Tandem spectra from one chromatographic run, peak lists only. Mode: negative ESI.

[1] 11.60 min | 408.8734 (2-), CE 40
strong (>30%): 148.9562 278.9149
medium (5-30%): 120.9611 146.9601 164.9266 174.9557 222.9239 250.9194 300.9714 301.0144

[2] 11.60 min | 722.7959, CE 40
strong (>30%): 300.9871 711.2262
medium (5-30%): 270.7159 630.8887 636.7620

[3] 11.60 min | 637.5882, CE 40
strong (>30%): 300.9740 301.0151
medium (5-30%): 53.0348 144.9415 167.9226 345.2397 514.4899

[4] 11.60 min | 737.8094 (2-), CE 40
strong (>30%): 152.9949 279.2331
medium (5-30%): 277.2196 278.2200 280.2368 300.9725
weak (<5%): 221.6364 221.6570 279.2682 301.0143

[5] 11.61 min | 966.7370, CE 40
strong (>30%): 300.9402 301.0012
medium (5-30%): 88.9275 90.9818 300.8877

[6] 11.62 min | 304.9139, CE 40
strong (>30%): 146.9602 174.9554
medium (5-30%): 118.9652 304.9143

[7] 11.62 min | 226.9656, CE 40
strong (>30%): 130.9826 158.9778
medium (5-30%): 86.9928 102.9877 114.9877 215.7802
weak (<5%): 70.9983

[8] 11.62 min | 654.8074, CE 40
strong (>30%): 214.7674 300.9932
medium (5-30%): 60.0190 83.1130 302.6805 429.0989

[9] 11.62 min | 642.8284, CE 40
strong (>30%): 300.9864
medium (5-30%): 174.9573 258.1232 268.1485 330.1022 355.3631 380.3538 438.8736

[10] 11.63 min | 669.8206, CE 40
strong (>30%): 300.9686 301.0099 351.7271 421.0111
medium (5-30%): 167.8763 170.1725 343.2635 351.2477 515.2900

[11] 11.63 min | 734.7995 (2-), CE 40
strong (>30%): 174.9557 300.9764 301.0177 678.4708 710.2322
medium (5-30%): 119.2813 187.6064 543.9023 1162.6700 1195.7405

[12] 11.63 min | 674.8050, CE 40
strong (>30%): 216.9763 217.0016 300.9953
medium (5-30%): 199.9363 231.1714 418.2693 595.2870 609.8967

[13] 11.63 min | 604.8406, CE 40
strong (>30%): 300.9763 301.0178
medium (5-30%): 72.9388 316.2609 543.4647

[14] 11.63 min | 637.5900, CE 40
strong (>30%): 245.7767 300.9799 365.3117 437.0659
medium (5-30%): 50.9904

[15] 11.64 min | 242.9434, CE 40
strong (>30%): 146.9599 174.9550
medium (5-30%): 118.9649

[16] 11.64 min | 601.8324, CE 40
strong (>30%): 300.9886
medium (5-30%): 70.8962 73.0274 73.9005 97.9554 232.0949

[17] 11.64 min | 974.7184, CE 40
strong (>30%): 279.2352 300.9733 301.0159 711.6840
medium (5-30%): 78.9588 130.1025 335.1315 465.7626 547.6774 737.5986

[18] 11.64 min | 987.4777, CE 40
strong (>30%): 300.9940 711.2120
medium (5-30%): 117.9847 159.1329 204.8922 214.7904 214.8207 437.4867 504.2524

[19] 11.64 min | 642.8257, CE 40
strong (>30%): 159.9943 292.1986 300.9623 301.0056 617.3864 637.6974

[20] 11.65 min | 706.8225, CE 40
strong (>30%): 146.9614 174.9575 300.9993 304.9178 434.8770
medium (5-30%): 229.1456 391.0833 543.9285

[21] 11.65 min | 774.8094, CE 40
strong (>30%): 301.0054 711.0381
medium (5-30%): 62.9900 64.9895 74.9295 256.9081 614.4885

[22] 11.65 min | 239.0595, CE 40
strong (>30%): 223.0282
medium (5-30%): 74.9897 91.0210
weak (<5%): 102.9568

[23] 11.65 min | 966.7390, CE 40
strong (>30%): 300.9911
medium (5-30%): 98.0921 180.9054 400.9948 710.6959 723.8907

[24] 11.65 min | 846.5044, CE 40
strong (>30%): 301.0000
medium (5-30%): 115.9204 117.0755 709.6627

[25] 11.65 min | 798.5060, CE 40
strong (>30%): 300.9927
medium (5-30%): 118.9661 150.8473 153.0313 581.9168

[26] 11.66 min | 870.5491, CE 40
strong (>30%): 300.9636 301.0071 710.6041
medium (5-30%): 209.7767 239.1755 324.8734 445.3917 521.2989

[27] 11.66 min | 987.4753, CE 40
strong (>30%): 214.2304 214.2572
medium (5-30%): 300.9681 301.0072 431.7457 658.4103

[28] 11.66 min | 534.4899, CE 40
strong (>30%): 534.4896
medium (5-30%): 174.9580 225.2219 280.2688 301.0100 312.2962
weak (<5%): 146.9622 237.2250 253.2204 300.9680

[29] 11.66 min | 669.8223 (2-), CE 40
strong (>30%): 300.9626 301.0049 710.9486
medium (5-30%): 270.2304 337.3636 344.1305 621.0826 635.2859 1060.4889 1113.3834

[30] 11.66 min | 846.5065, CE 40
strong (>30%): 300.9783 710.9552
medium (5-30%): 115.9205 130.9438 517.8474

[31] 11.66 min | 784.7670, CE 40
strong (>30%): 147.0214 300.9478 301.0045
medium (5-30%): 279.7755 536.2479

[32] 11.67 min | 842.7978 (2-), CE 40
strong (>30%): 301.0051 710.4990
medium (5-30%): 140.7366 174.9555 273.0269 304.9187 391.9332 705.3763 1248.0027

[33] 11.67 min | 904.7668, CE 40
strong (>30%): 300.9787 301.0230 710.4562
medium (5-30%): 584.3083

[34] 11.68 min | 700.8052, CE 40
strong (>30%): 146.9605 174.9555 219.9908 304.9128 434.8766
medium (5-30%): 98.9122 175.8712 300.9934 564.8367 683.0829

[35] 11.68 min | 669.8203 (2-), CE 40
strong (>30%): 300.9764 710.4846
medium (5-30%): 96.7234 174.9546 186.1482 214.4200 252.2144 301.0183 496.5034 675.3647

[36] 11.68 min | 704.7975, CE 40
strong (>30%): 300.9834
medium (5-30%): 135.8407 174.9558 196.2381 551.7919

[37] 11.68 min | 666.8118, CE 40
strong (>30%): 62.5031 300.9655 301.0074
medium (5-30%): 62.4998 75.7838 108.8115 164.3519 578.2318

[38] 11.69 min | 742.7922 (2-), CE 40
strong (>30%): 255.2330 279.2330
medium (5-30%): 152.9950 215.3026 280.2363 281.2455
weak (<5%): 168.0421 282.2521 480.3079

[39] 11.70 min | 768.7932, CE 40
strong (>30%): 146.9612 174.9571 217.2362 217.2624 279.2357 281.2525 301.0085 304.9182
medium (5-30%): 133.1699 300.9760

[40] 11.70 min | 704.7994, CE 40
strong (>30%): 213.7947
medium (5-30%): 213.7686 264.0382 297.2226 300.9738 410.1339 586.3696 594.2224

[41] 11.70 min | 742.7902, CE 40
strong (>30%): 255.2329 279.2330
medium (5-30%): 78.9579 280.2417 300.9713 301.0152
weak (<5%): 152.9966 168.0438 281.2470 480.3154

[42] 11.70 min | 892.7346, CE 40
strong (>30%): 300.9828 398.9683
medium (5-30%): 171.1746 186.0593 300.9198 420.8736 497.2306

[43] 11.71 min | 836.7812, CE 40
strong (>30%): 300.9793 710.1259
medium (5-30%): 66.9096 159.0800 242.8519

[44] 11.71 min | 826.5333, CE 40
strong (>30%): 110.9758 300.9809
medium (5-30%): 87.9775 510.3746 711.2229

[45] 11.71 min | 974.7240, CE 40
strong (>30%): 255.2357 279.2369 300.9690 301.0129 711.6017 974.7241
medium (5-30%): 152.8098 414.7902 690.4595

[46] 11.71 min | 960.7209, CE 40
strong (>30%): 300.9388 301.0005
medium (5-30%): 335.7042 531.9527 620.9648

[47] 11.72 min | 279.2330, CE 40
strong (>30%): 120.9610 146.9603 148.9565 174.9556 250.9198 279.2331
medium (5-30%): 136.9316 164.9267 194.9296 222.9250

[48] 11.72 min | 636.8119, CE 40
strong (>30%): 127.0264 146.9619 174.9570 276.9840 293.8559 301.0017
medium (5-30%): 80.9750 285.2440

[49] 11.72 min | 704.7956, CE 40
strong (>30%): 216.9402
medium (5-30%): 74.8934 227.0239 259.8827 301.0009 388.7212 508.2807 678.6804

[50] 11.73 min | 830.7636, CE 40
strong (>30%): 214.9003
medium (5-30%): 194.2064 244.7488 300.9906 304.9177 708.3254

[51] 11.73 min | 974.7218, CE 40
strong (>30%): 279.2365 300.9861 974.7358
medium (5-30%): 78.9582 155.9072 255.2341 289.2716 420.0121 709.8083

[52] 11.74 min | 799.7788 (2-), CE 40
strong (>30%): 118.9646 300.9693 301.0130 382.2316 609.4628 710.1492 753.5086
medium (5-30%): 322.0980 519.4136 791.1432

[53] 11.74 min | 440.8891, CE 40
strong (>30%): 146.9602 174.9553 304.9140
medium (5-30%): 118.9652 214.1730

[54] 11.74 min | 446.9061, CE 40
strong (>30%): 146.9603 174.9555 242.9435
medium (5-30%): 216.1712 216.1975 310.9349
weak (<5%): 118.9659 164.9278 301.0103 310.8620

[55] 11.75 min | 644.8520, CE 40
strong (>30%): 146.9622 174.9571 227.9255 300.9989 304.9159 370.3408

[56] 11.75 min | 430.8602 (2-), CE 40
strong (>30%): 164.9265 174.9556 294.8852 304.9148
medium (5-30%): 136.9315 146.9606 214.2977 214.3354 215.9977 300.9789

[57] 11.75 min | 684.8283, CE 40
strong (>30%): 300.9669 301.0086
medium (5-30%): 63.0264 86.0446 200.7644 217.7931

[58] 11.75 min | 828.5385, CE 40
strong (>30%): 215.8430
medium (5-30%): 112.9856 173.0761 229.8413 281.2517 300.9988

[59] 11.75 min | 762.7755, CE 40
strong (>30%): 174.9582 277.2171 300.9972
medium (5-30%): 146.9618 304.9199 522.2938 628.0326 710.1479 756.7895

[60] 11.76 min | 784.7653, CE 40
strong (>30%): 300.9833
medium (5-30%): 93.9384 107.0589 203.8486 270.8968 309.7970 455.7015 537.4656 709.7744

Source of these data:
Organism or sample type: Triticum aestivum
Acquired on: Thermo Q Exactive HF-X Orbitrap
Strain: Zhengmai 7698
Material: grain
Extract: 80% methanol
Method: negative polarity, C18
Sample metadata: chromatography: Reversed phase; Thermo Hypersil GOLD C18 (100 x 2.1mm, 1.9um); cultivar: ZM7698
Project: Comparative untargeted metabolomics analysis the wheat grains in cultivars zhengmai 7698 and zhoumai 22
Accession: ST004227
